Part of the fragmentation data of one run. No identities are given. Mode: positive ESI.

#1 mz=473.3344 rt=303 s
m/z | I
----- | -----
97.063 | 430
119.083 | 539
133.100 | 379
145.099 | 341
157.099 | 452
159.115 | 999
161.131 | 659
173.130 | 905
199.147 | 475
201.162 | 442
213.164 | 296
397.272 | 875
437.305 | 392
455.315 | 718

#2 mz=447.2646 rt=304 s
m/z | I
----- | -----
149.130 | 102
255.209 | 122
353.242 | 148
387.157 | 179
388.159 | 124
389.166 | 109
389.250 | 999
390.258 | 220
391.258 | 97
427.249 | 223
428.252 | 192
445.256 | 195

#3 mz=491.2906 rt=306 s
m/z | I
----- | -----
161.133 | 85
173.130 | 65
189.162 | 79
203.138 | 62
225.162 | 59
397.262 | 62
433.277 | 999
434.277 | 315
445.227 | 133
447.239 | 103
463.228 | 101
465.252 | 121
466.251 | 95
489.331 | 87

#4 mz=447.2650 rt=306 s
m/z | I
----- | -----
155.089 | 402
159.118 | 304
335.233 | 363
357.255 | 301
387.157 | 609
389.250 | 976
390.257 | 418
427.250 | 558
445.255 | 999

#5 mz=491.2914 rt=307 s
m/z | I
----- | -----
93.067 | 88
133.100 | 165
159.116 | 170
161.130 | 119
184.069 | 104
187.147 | 210
254.945 | 91
429.237 | 99
433.275 | 999
434.280 | 335
445.228 | 123
463.235 | 179
464.241 | 88

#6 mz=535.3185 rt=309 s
m/z | I
----- | -----
392.296 | 56
445.227 | 258
446.230 | 139
463.235 | 604
464.241 | 286
468.241 | 69
477.301 | 505
478.275 | 53
481.245 | 210
482.252 | 73
495.308 | 999
496.316 | 426
497.324 | 141
533.271 | 150

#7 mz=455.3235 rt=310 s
m/z | I
----- | -----
119.083 | 289
121.099 | 286
133.099 | 275
145.100 | 363
147.117 | 272
157.100 | 264
159.115 | 999
163.146 | 270
173.131 | 554
175.146 | 453
185.131 | 370
187.147 | 472
203.143 | 285
437.304 | 430

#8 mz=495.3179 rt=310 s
m/z | I
----- | -----
90.974 | 704
147.115 | 999
159.119 | 640
163.147 | 596
185.128 | 661
203.140 | 769
220.932 | 560
257.151 | 596
437.305 | 618
455.317 | 625
465.271 | 805
492.295 | 898
492.788 | 927
493.291 | 604

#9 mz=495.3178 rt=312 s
m/z | I
----- | -----
119.085 | 999
157.098 | 464
159.119 | 482
255.113 | 464
437.320 | 785
447.241 | 779
453.268 | 672
465.253 | 934
466.255 | 720
492.299 | 559

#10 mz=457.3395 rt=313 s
m/z | I
----- | -----
95.084 | 418
145.100 | 537
147.115 | 537
159.115 | 617
161.131 | 585
163.146 | 432
173.131 | 597
175.147 | 587
185.130 | 517
187.147 | 999
189.163 | 623
227.178 | 714
233.151 | 580
439.319 | 413

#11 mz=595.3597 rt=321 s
m/z | I
----- | -----
180.100 | 999
181.103 | 113
303.170 | 484
304.173 | 88
305.184 | 23
343.164 | 29
345.184 | 21
468.257 | 22
470.263 | 31
511.269 | 43
513.291 | 21
575.288 | 27
593.297 | 30
593.387 | 26

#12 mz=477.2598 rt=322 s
m/z | I
----- | -----
145.098 | 44
395.228 | 127
413.134 | 36
413.165 | 45
413.235 | 149
414.237 | 74
431.180 | 102
431.246 | 738
432.254 | 217
435.243 | 39
449.257 | 999
450.262 | 356
451.263 | 42
475.344 | 57

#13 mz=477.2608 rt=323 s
m/z | I
----- | -----
147.116 | 82
377.140 | 42
395.224 | 165
413.168 | 95
413.236 | 159
431.175 | 92
431.246 | 515
432.251 | 207
449.200 | 47
449.257 | 999
450.262 | 267
465.246 | 62
467.270 | 62
475.330 | 47

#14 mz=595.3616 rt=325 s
m/z | I
----- | -----
162.053 | 363
180.100 | 999
181.104 | 126
190.050 | 123
208.059 | 288
303.171 | 309
304.173 | 53
511.277 | 53
529.276 | 47
547.293 | 116
555.263 | 60
565.303 | 67
573.274 | 53
575.290 | 74

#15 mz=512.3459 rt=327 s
m/z | I
----- | -----
414.247 | 503
429.227 | 602
431.254 | 596
432.249 | 577
447.238 | 943
449.267 | 726
450.256 | 720
465.260 | 999
467.258 | 596
468.270 | 478
510.296 | 776

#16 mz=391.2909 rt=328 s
m/z | I
----- | -----
119.084 | 131
133.099 | 293
135.116 | 176
147.117 | 190
159.116 | 531
161.131 | 371
201.163 | 171
213.164 | 159
215.177 | 184
309.259 | 190
327.263 | 133
337.252 | 153
355.261 | 999
373.274 | 207

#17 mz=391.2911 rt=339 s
m/z | I
----- | -----
145.100 | 700
147.116 | 186
149.131 | 242
159.115 | 146
161.131 | 145
199.147 | 290
201.162 | 195
213.162 | 210
215.177 | 196
309.257 | 999
310.261 | 303
319.241 | 129
337.251 | 245
355.262 | 525

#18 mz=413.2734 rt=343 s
m/z | I
----- | -----
302.887 | 59
334.860 | 69
352.873 | 63
368.888 | 57
411.251 | 999

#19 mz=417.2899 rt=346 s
m/z | I
----- | -----
107.085 | 108
119.083 | 999
120.088 | 119
135.079 | 112
391.151 | 37

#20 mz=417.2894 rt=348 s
m/z | I
----- | -----
91.053 | 41
107.083 | 95
109.099 | 37
119.084 | 999
120.087 | 162
133.063 | 33
135.079 | 189
373.135 | 38
391.143 | 104
409.159 | 58

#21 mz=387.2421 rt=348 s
m/z | I
----- | -----
294.903 | 126
312.909 | 158
327.908 | 132
329.226 | 999
330.229 | 212
330.922 | 135

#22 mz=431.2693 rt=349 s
m/z | I
----- | -----
373.255 | 999
374.259 | 198
375.260 | 29

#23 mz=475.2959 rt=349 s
m/z | I
----- | -----
417.282 | 999
418.285 | 243
419.289 | 33

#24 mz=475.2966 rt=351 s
m/z | I
----- | -----
417.282 | 999
418.284 | 295
419.288 | 40

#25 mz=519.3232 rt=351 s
m/z | I
----- | -----
461.308 | 999
462.312 | 211
463.313 | 43

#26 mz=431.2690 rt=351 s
m/z | I
----- | -----
213.161 | 94
373.254 | 999
374.258 | 195
429.183 | 110
429.260 | 96

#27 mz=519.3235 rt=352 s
m/z | I
----- | -----
461.308 | 999
462.312 | 230
463.321 | 32

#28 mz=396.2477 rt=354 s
m/z | I
----- | -----
123.116 | 659
133.083 | 999
161.061 | 583
233.074 | 680
251.078 | 534
379.313 | 534
391.149 | 541
392.151 | 659
393.229 | 583
393.727 | 583

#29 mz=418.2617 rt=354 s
m/z | I
----- | -----
89.058 | 41
133.085 | 60
147.114 | 40
277.004 | 65
337.115 | 196
338.116 | 55
355.123 | 255
373.135 | 279
374.137 | 52
391.146 | 999
392.151 | 111
409.156 | 470
410.167 | 51
415.750 | 73

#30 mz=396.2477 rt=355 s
m/z | I
----- | -----
343.126 | 250
355.124 | 440
373.137 | 340
379.315 | 225
391.144 | 999
394.229 | 302

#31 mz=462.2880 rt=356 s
m/z | I
----- | -----
253.192 | 59
289.215 | 54
337.112 | 293
338.118 | 70
355.125 | 347
373.134 | 264
391.144 | 999
392.152 | 194
409.156 | 578
410.165 | 83
411.156 | 53
414.164 | 56
459.277 | 53
462.281 | 359

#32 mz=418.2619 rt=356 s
m/z | I
----- | -----
337.113 | 223
338.117 | 79
355.123 | 311
356.129 | 77
357.280 | 67
373.132 | 324
374.141 | 52
391.147 | 999
392.149 | 227
393.139 | 83
409.155 | 513
410.163 | 91
415.282 | 120
416.288 | 91

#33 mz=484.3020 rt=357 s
m/z | I
----- | -----
89.059 | 51
119.080 | 48
136.919 | 47
161.129 | 59
175.147 | 47
239.095 | 46
371.041 | 44
411.201 | 54
431.246 | 93
437.262 | 999
438.266 | 105
449.253 | 132
482.286 | 78

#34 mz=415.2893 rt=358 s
m/z | I
----- | -----
119.084 | 131
135.114 | 198
147.116 | 174
149.131 | 220
161.133 | 186
175.147 | 148
189.160 | 127
215.180 | 181
321.256 | 121
357.278 | 999
358.279 | 329
395.225 | 272
396.226 | 172
413.236 | 544

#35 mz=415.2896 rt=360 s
m/z | I
----- | -----
133.101 | 70
135.115 | 121
147.115 | 90
161.130 | 71
221.151 | 58
275.201 | 76
337.251 | 76
355.262 | 77
357.277 | 382
358.278 | 93
391.144 | 104
395.225 | 58
396.227 | 62
413.264 | 999

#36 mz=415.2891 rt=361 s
m/z | I
----- | -----
107.084 | 73
119.084 | 89
133.102 | 67
145.099 | 86
247.169 | 91
337.107 | 65
355.127 | 111
355.261 | 72
357.277 | 292
358.282 | 86
373.133 | 61
391.146 | 134
409.159 | 80
413.267 | 999

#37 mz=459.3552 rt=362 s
m/z | I
----- | -----
107.085 | 254
145.099 | 315
147.115 | 298
159.115 | 382
173.130 | 372
177.162 | 386
187.147 | 871
189.161 | 452
201.162 | 439
233.152 | 999
247.166 | 316
391.145 | 450
415.280 | 644
419.216 | 368

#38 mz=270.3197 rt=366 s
m/z | I
----- | -----
85.101 | 36
93.063 | 31
102.126 | 114
184.201 | 143
185.207 | 33
186.220 | 999
187.226 | 152

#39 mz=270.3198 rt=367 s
m/z | I
----- | -----
100.110 | 27
102.126 | 114
184.204 | 45
186.221 | 999
187.224 | 104
188.916 | 21

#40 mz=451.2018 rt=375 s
m/z | I
----- | -----
95.085 | 43
351.126 | 205
369.137 | 287
370.139 | 70
371.127 | 52
387.154 | 274
388.154 | 44
405.162 | 999
406.168 | 210
421.133 | 85
423.173 | 625
424.175 | 131
425.170 | 83
446.188 | 55

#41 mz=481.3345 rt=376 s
m/z | I
----- | -----
351.126 | 280
357.145 | 124
369.139 | 385
387.152 | 394
388.159 | 76
405.162 | 999
406.166 | 346
407.167 | 100
423.174 | 785
424.176 | 83
427.167 | 93
461.191 | 276
479.198 | 84
481.330 | 526

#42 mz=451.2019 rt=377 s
m/z | I
----- | -----
258.993 | 57
351.129 | 314
369.140 | 356
383.082 | 65
387.153 | 402
388.146 | 77
405.160 | 999
406.166 | 137
407.163 | 90
421.134 | 65
423.168 | 840
424.174 | 95
425.166 | 87
427.149 | 63

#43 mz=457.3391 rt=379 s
m/z | I
----- | -----
145.100 | 191
149.095 | 999
161.132 | 208
173.130 | 218
175.147 | 228
185.131 | 300
187.145 | 201
189.163 | 387
199.148 | 165
201.161 | 154
231.135 | 177
233.150 | 164
411.323 | 188
439.321 | 221

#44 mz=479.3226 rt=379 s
m/z | I
----- | -----
351.132 | 177
369.137 | 234
370.143 | 142
387.153 | 478
388.156 | 136
391.147 | 126
405.164 | 999
406.166 | 332
407.160 | 284
409.152 | 131
410.159 | 162
423.176 | 726
424.178 | 339
430.172 | 148

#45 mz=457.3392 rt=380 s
m/z | I
----- | -----
119.083 | 277
145.100 | 250
149.095 | 999
159.116 | 290
161.131 | 317
173.132 | 238
175.146 | 374
185.131 | 236
187.146 | 306
189.161 | 499
193.157 | 355
201.162 | 301
233.151 | 237
439.321 | 324

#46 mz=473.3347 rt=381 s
m/z | I
----- | -----
149.130 | 137
175.148 | 176
193.158 | 122
351.129 | 276
357.146 | 123
369.141 | 278
387.148 | 400
391.299 | 119
405.162 | 999
406.165 | 147
409.310 | 105
423.171 | 565
424.178 | 124
425.170 | 107

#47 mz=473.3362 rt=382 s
m/z | I
----- | -----
173.130 | 87
175.146 | 141
189.162 | 58
193.157 | 90
351.128 | 320
369.138 | 352
387.151 | 655
388.153 | 120
405.161 | 999
406.164 | 224
407.160 | 63
409.311 | 69
423.173 | 546
424.172 | 80

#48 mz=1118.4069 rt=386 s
m/z | I
----- | -----
64.977 | 35
497.360 | 440
498.357 | 155
499.370 | 42
644.010 | 999
645.018 | 157

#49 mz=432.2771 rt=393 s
m/z | I
----- | -----
89.058 | 527
133.084 | 405
181.038 | 350
207.054 | 315
370.885 | 319
397.306 | 389
405.157 | 511
406.169 | 323
429.263 | 999
429.760 | 976
430.260 | 425

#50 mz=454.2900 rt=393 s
m/z | I
----- | -----
89.057 | 826
133.085 | 219
133.099 | 225
161.128 | 243
177.166 | 295
189.160 | 231
201.163 | 257
321.126 | 266
394.830 | 243
401.284 | 549
451.273 | 999
451.773 | 522
452.283 | 228

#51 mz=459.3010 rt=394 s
m/z | I
----- | -----
145.098 | 56
149.094 | 188
173.132 | 129
175.147 | 77
177.163 | 109
187.146 | 94
189.163 | 122
193.157 | 53
199.147 | 56
231.134 | 88
233.151 | 67
401.287 | 999
402.291 | 207
403.294 | 63

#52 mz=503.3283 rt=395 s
m/z | I
----- | -----
445.314 | 999
446.317 | 258
447.317 | 41

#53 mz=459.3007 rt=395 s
m/z | I
----- | -----
149.095 | 276
149.132 | 64
161.130 | 124
175.148 | 113
177.162 | 87
185.131 | 114
189.162 | 95
199.146 | 114
201.162 | 72
231.137 | 111
401.287 | 999
402.291 | 286
411.329 | 97
439.320 | 81

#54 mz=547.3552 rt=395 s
m/z | I
----- | -----
489.340 | 999
490.345 | 195

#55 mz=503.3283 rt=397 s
m/z | I
----- | -----
371.158 | 32
419.178 | 57
437.187 | 38
445.314 | 999
446.316 | 198
465.334 | 32
501.304 | 71

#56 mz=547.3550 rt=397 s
m/z | I
----- | -----
371.164 | 133
489.339 | 999
490.343 | 259
491.345 | 64

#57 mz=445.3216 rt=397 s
m/z | I
----- | -----
135.116 | 66
159.115 | 101
161.131 | 76
175.145 | 78
189.161 | 89
365.145 | 278
367.300 | 65
383.156 | 272
401.164 | 314
419.177 | 999
420.181 | 139
425.341 | 95
437.189 | 612
438.191 | 91

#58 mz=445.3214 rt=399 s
m/z | I
----- | -----
149.133 | 58
161.132 | 72
171.117 | 116
173.131 | 88
365.144 | 359
383.156 | 509
401.167 | 498
402.166 | 90
419.177 | 999
420.178 | 161
421.182 | 61
425.338 | 71
437.189 | 664
438.187 | 105

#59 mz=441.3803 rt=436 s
m/z | I
----- | -----
95.084 | 758
107.084 | 641
109.100 | 677
121.099 | 604
133.099 | 678
135.116 | 750
161.131 | 774
163.146 | 999
175.146 | 823
201.162 | 589
203.179 | 790
215.178 | 741
229.195 | 671
423.364 | 606

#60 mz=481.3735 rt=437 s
m/z | I
----- | -----
119.083 | 449
133.099 | 434
135.117 | 365
147.118 | 397
161.132 | 539
163.145 | 646
177.163 | 374
203.176 | 694
217.194 | 376
229.193 | 494
233.189 | 440
257.227 | 354
423.367 | 999
441.376 | 372

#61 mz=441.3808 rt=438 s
m/z | I
----- | -----
95.084 | 717
107.084 | 684
109.100 | 579
121.099 | 785
133.100 | 549
135.116 | 578
149.131 | 529
161.131 | 812
163.147 | 999
175.146 | 669
201.163 | 493
203.178 | 828
215.178 | 605
229.194 | 812

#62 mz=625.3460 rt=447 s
m/z | I
----- | -----
393.969 | 31
413.976 | 22
455.987 | 26
475.993 | 22
477.991 | 54
540.005 | 112
558.016 | 28
622.029 | 999
623.032 | 270

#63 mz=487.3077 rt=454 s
m/z | I
----- | -----
263.044 | 119
319.110 | 429
375.170 | 999
376.173 | 222
431.230 | 113

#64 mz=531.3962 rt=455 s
m/z | I
----- | -----
194.932 | 999

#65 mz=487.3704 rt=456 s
m/z | I
----- | -----
80.951 | 192
263.050 | 281
319.110 | 502
337.200 | 248
375.172 | 999
376.177 | 320

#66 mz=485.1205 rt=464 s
m/z | I
----- | -----
263.048 | 410
319.103 | 589
375.174 | 999

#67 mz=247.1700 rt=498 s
m/z | I
----- | -----
83.059 | 51
100.971 | 42
107.058 | 116
124.086 | 999
125.088 | 77
134.975 | 56
148.084 | 382
149.083 | 39
165.113 | 123
189.112 | 39
203.137 | 48
212.144 | 81

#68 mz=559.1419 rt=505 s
m/z | I
----- | -----
559.130 | 999
559.417 | 21

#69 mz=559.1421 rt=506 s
m/z | I
----- | -----
218.917 | 999

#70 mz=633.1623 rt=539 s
m/z | I
----- | -----
223.063 | 999
299.067 | 459
355.067 | 591
357.067 | 936
358.065 | 477

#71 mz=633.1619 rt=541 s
m/z | I
----- | -----
184.888 | 777
224.059 | 666
283.047 | 698
299.062 | 729
356.073 | 856
357.069 | 674
360.755 | 801
361.033 | 999

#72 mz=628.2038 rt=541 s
m/z | I
----- | -----
73.047 | 243
223.064 | 402
224.064 | 144
225.039 | 130
281.051 | 176
285.008 | 144
299.064 | 263
341.021 | 140
355.069 | 999
356.077 | 125
357.063 | 203
359.027 | 170
360.032 | 145
371.098 | 136

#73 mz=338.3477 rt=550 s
m/z | I
----- | -----
81.068 | 356
83.084 | 566
95.084 | 636
97.063 | 396
97.100 | 824
100.074 | 628
107.083 | 638
109.099 | 426
111.079 | 360
114.089 | 560
121.099 | 560
125.095 | 380
135.115 | 999
149.131 | 684

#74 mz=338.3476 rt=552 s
m/z | I
----- | -----
81.069 | 408
83.084 | 843
93.069 | 443
95.084 | 553
97.100 | 999
100.074 | 559
107.084 | 540
109.100 | 424
111.079 | 470
114.089 | 508
121.099 | 665
125.095 | 407
135.115 | 842
149.131 | 678

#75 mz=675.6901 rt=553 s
m/z | I
----- | -----
97.100 | 64
109.099 | 50
111.115 | 52
135.116 | 89
149.132 | 61
156.138 | 68
184.168 | 52
226.217 | 64
268.261 | 62
303.302 | 196
321.313 | 277
322.316 | 58
338.341 | 999
339.343 | 283

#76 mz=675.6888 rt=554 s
m/z | I
----- | -----
97.100 | 115
111.113 | 53
163.148 | 84
170.154 | 71
184.888 | 51
191.178 | 56
223.204 | 56
237.106 | 48
242.846 | 58
303.303 | 224
321.314 | 196
322.313 | 102
338.341 | 999
339.343 | 279

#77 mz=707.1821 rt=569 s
m/z | I
----- | -----
223.059 | 533
224.062 | 675
225.050 | 709
285.009 | 695
299.074 | 594
344.767 | 857
355.071 | 965
356.071 | 830
357.061 | 999

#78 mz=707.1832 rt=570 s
m/z | I
----- | -----
184.887 | 377
223.059 | 547
224.061 | 300
225.060 | 300
266.997 | 340
284.814 | 391
301.059 | 460
356.069 | 605
357.068 | 999
358.066 | 304
359.018 | 452
360.024 | 300
361.021 | 756
373.098 | 507

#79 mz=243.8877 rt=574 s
m/z | I
----- | -----
107.058 | 94
115.964 | 50
124.085 | 999
148.085 | 189
165.112 | 90
185.082 | 111
192.872 | 69
206.139 | 76
228.893 | 59

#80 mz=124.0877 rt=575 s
m/z | I
----- | -----
79.053 | 120
105.042 | 110
106.064 | 328
107.071 | 341
116.971 | 98
120.078 | 198
121.086 | 219
122.094 | 999
124.086 | 330

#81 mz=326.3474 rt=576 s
m/z | I
----- | -----
115.963 | 262
116.974 | 235
202.864 | 222
215.889 | 999
217.882 | 249
220.869 | 240
228.893 | 331
230.859 | 238
233.899 | 972
235.892 | 290
243.889 | 465
245.879 | 318
251.906 | 216
284.336 | 260

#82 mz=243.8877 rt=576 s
m/z | I
----- | -----
74.937 | 63
115.963 | 69
124.086 | 999
133.973 | 130
148.084 | 206
185.083 | 52
192.869 | 46
194.867 | 65
202.104 | 47
210.885 | 86
230.876 | 58

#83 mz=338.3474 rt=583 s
m/z | I
----- | -----
69.069 | 424
83.084 | 776
93.068 | 619
95.084 | 654
97.064 | 484
97.099 | 999
100.074 | 580
107.084 | 756
109.100 | 489
121.099 | 593
125.094 | 490
135.116 | 673
149.131 | 587
303.303 | 523

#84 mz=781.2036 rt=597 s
m/z | I
----- | -----
224.062 | 420
281.049 | 400
284.817 | 387
297.078 | 347
299.062 | 705
355.065 | 608
356.069 | 958
357.067 | 999
358.066 | 416
359.032 | 738
359.069 | 351
361.020 | 404
371.099 | 547
431.089 | 547

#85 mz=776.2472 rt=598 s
m/z | I
----- | -----
223.061 | 352
281.055 | 237
297.081 | 197
299.062 | 528
300.063 | 156
341.019 | 230
355.067 | 999
356.069 | 394
357.070 | 348
359.028 | 379
360.029 | 189
371.101 | 282
373.090 | 128
429.090 | 287

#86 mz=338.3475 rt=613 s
m/z | I
----- | -----
81.069 | 433
83.084 | 739
93.069 | 508
95.084 | 738
97.064 | 399
97.100 | 999
100.074 | 396
107.084 | 390
109.100 | 512
114.089 | 490
121.100 | 665
135.115 | 836
139.110 | 400
149.131 | 412

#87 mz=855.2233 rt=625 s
m/z | I
----- | -----
281.051 | 238
286.009 | 241
299.060 | 502
300.061 | 233
355.069 | 999
356.068 | 700
357.066 | 720
358.068 | 284
359.028 | 281
360.028 | 265
361.026 | 300
371.096 | 255
430.090 | 258
431.089 | 245

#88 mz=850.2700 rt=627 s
m/z | I
----- | -----
223.063 | 249
225.040 | 137
266.998 | 102
281.052 | 108
285.009 | 230
299.059 | 221
355.069 | 999
356.070 | 220
357.066 | 228
359.032 | 230
371.098 | 389
372.099 | 155
429.086 | 228
445.123 | 203

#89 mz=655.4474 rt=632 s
m/z | I
----- | -----
179.070 | 23
228.151 | 24
246.153 | 22
255.138 | 29
351.172 | 29
417.231 | 21
443.287 | 26
445.271 | 339
446.273 | 119
460.294 | 999
461.299 | 381
462.300 | 48
479.311 | 23
653.301 | 24

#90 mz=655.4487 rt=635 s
m/z | I
----- | -----
249.109 | 75
255.140 | 100
267.112 | 68
443.296 | 76
445.271 | 193
460.294 | 999
461.300 | 343

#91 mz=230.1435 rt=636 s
m/z | I
----- | -----
81.067 | 58
95.084 | 59
107.059 | 273
118.966 | 152
119.975 | 79
120.966 | 55
128.958 | 46
131.060 | 56
148.085 | 999
150.066 | 48
172.085 | 79
189.106 | 48
230.140 | 700

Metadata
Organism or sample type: Mus musculus
Mass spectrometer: maXis
This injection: genotype: TH-Cre; time: day 9 of C21; material: feces; treatment: activating DREADD virus with C21
Keywords: mouse, enteric nervous system
MassIVE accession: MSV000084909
